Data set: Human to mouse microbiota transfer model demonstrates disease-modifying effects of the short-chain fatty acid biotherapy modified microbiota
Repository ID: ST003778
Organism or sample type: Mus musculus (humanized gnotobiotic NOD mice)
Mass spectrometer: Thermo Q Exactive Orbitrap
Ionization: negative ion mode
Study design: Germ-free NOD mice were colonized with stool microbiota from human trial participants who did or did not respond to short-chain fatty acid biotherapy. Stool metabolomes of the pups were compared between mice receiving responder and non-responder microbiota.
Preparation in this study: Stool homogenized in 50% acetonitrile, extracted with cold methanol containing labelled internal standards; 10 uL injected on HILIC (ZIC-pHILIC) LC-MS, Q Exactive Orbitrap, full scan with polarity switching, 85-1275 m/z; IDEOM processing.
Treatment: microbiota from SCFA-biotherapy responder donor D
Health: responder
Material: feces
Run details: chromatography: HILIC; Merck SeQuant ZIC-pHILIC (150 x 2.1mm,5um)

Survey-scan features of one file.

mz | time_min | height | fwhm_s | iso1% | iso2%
240.0877 | 9.90 | 2.1e6 | 45 | - | -
165.0228 | 9.90 | 1.3e6 | 34 | - | -
259.1184 | 9.90 | 8.8e5 | 20 | - | -
227.0673 | 9.90 | 8.5e5 | 42 | - | -
249.0074 | 9.90 | 4.8e5 | 18 | - | -
273.0809 | 9.90 | 4.3e5 | 19 | - | -
487.3048 | 9.90 | 3.2e5 | 94 | - | -
90.0276 | 9.90 | 2.4e5 | 20 | - | -
192.0667 | 9.90 | 2.3e5 | 14 | - | -
317.1359 | 9.90 | 2.2e5 | 30 | - | -
174.0987 | 9.92 | 2.5e6 | 15 | - | -
361.1138 | 9.92 | 1.3e6 | 25 | - | -
292.1040 | 9.92 | 8.6e5 | 44 | - | -
424.2087 | 9.92 | 2.8e5 | 31 | - | -
451.0660 | 9.93 | 1.3e6 | 18 | 18 | -
336.1086 | 9.93 | 3.4e5 | 30 | - | -
284.0538 | 9.93 | 3.4e5 | 18 | - | -
228.0512 | 9.93 | 2.6e5 | 56 | - | -
181.0619 | 9.93 | 2.4e5 | 22 | - | -
338.0887 | 9.93 | 2.1e5 | 24 | - | -
323.0772 | 9.95 | 1.2e6 | 24 | - | -
356.1472 | 9.95 | 5.3e5 | 35 | - | -
268.0944 | 9.95 | 3.8e5 | 19 | - | -
279.1091 | 9.95 | 2.9e5 | 15 | - | -
446.1403 | 9.95 | 2.7e5 | 15 | - | -
367.1503 | 9.95 | 2.3e5 | 49 | - | -
206.9652 | 9.95 | 2.3e5 | 5 | - | -
195.0773 | 9.95 | 2.0e5 | 23 | - | -
248.0577 | 9.96 | 3.4e5 | 20 | - | -
315.1199 | 9.96 | 3.0e5 | 42 | - | -
287.0231 | 9.96 | 2.3e5 | 12 | - | -
207.0171 | 9.98 | 5.1e5 | 16 | - | -
275.1023 | 9.98 | 4.9e5 | 15 | - | -
206.9703 | 9.98 | 3.8e5 | 16 | - | -
379.1498 | 9.98 | 3.7e5 | 28 | - | -
263.0228 | 9.98 | 3.7e5 | 14 | - | -
247.0278 | 9.98 | 2.9e5 | 20 | - | -
182.0947 | 9.98 | 2.5e5 | 14 | - | -
245.1394 | 9.99 | 1.9e6 | 13 | 15 | -
241.0718 | 9.99 | 7.4e5 | 30 | - | -
659.3331 | 9.99 | 6.4e5 | 15 | - | -
122.0660 | 9.99 | 4.9e5 | 12 | - | -
207.0131 | 9.99 | 4.6e5 | 14 | - | -
100.0529 | 9.99 | 4.1e5 | 18 | - | -
225.0517 | 9.99 | 3.5e5 | 18 | - | -
365.1964 | 9.99 | 3.4e5 | 27 | - | -
163.0248 | 9.99 | 2.3e5 | 25 | - | -
265.1192 | 10.01 | 1.6e6 | 12 | 19 | -
174.0407 | 10.01 | 6.0e5 | 15 | - | -
162.0558 | 10.01 | 2.0e5 | 17 | - | -
206.9764 | 10.02 | 7.7e5 | 13 | - | -
254.1236 | 10.02 | 7.5e5 | 15 | - | -
114.0195 | 10.02 | 2.6e5 | 15 | - | -
521.1542 | 10.02 | 2.5e5 | 13 | - | -
359.1460 | 10.02 | 2.1e5 | 10 | - | -
431.1186 | 10.04 | 8.0e5 | 16 | - | -
412.0549 | 10.04 | 3.8e5 | 10 | - | -
268.9712 | 10.04 | 3.1e5 | 15 | - | -
201.1132 | 10.05 | 1.5e6 | 57 | 13 | -
204.9813 | 10.05 | 4.6e5 | 11 | - | -
245.0775 | 10.05 | 2.6e5 | 7 | - | -
353.1342 | 10.05 | 2.6e5 | 17 | - | -
324.0798 | 10.05 | 2.5e5 | 19 | - | -
371.1457 | 10.05 | 2.4e5 | 8 | - | -
228.9786 | 10.07 | 2.0e6 | 15 | 8 | -
244.0825 | 10.07 | 2.0e6 | 55 | - | -
343.1500 | 10.07 | 5.0e5 | 18 | - | -
347.1249 | 10.07 | 3.4e5 | 26 | - | -
280.0824 | 10.07 | 3.3e5 | 57 | - | -
268.9971 | 10.07 | 2.7e5 | 12 | - | -
205.0507 | 10.07 | 2.3e5 | 27 | - | -
436.9818 | 10.07 | 2.0e5 | 7 | - | -
201.0516 | 10.08 | 8.3e5 | 14 | - | -
333.0807 | 10.08 | 6.2e5 | 19 | - | -
339.1190 | 10.08 | 4.7e5 | 25 | - | -
331.1021 | 10.08 | 4.4e5 | 42 | - | -
149.0718 | 10.08 | 2.7e5 | 38 | - | -
171.0411 | 10.08 | 2.3e5 | 19 | - | -
285.1093 | 10.10 | 9.8e5 | 70 | 16 | -
207.0232 | 10.10 | 3.1e5 | 7 | - | -
122.0611 | 10.10 | 2.4e5 | 35 | - | -
199.0722 | 10.10 | 2.4e5 | 34 | - | -
352.1030 | 10.10 | 2.3e5 | 15 | - | -
236.0784 | 10.11 | 1.8e6 | 20 | - | -
206.9583 | 10.11 | 3.0e5 | 5 | - | -
229.1083 | 10.11 | 3.0e5 | 45 | - | -
388.1208 | 10.11 | 2.8e5 | 31 | - | -
372.2215 | 10.11 | 2.4e5 | 31 | - | -
273.1342 | 10.11 | 2.3e5 | 105 | - | -
234.0628 | 10.11 | 2.1e5 | 15 | - | -
193.0725 | 10.13 | 6.8e5 | 15 | - | -
188.0928 | 10.13 | 6.1e5 | 53 | - | -
305.1161 | 10.13 | 4.2e5 | 17 | - | -
465.1501 | 10.13 | 3.0e5 | 24 | - | -
296.0443 | 10.13 | 2.6e5 | 33 | - | -
289.1408 | 10.13 | 2.4e5 | 33 | - | -
239.1035 | 10.13 | 2.1e5 | 29 | - | -
225.0767 | 10.14 | 2.8e5 | 33 | - | -
413.0790 | 10.14 | 2.2e5 | 14 | - | -
384.0750 | 10.16 | 5.6e5 | 27 | 36 | -
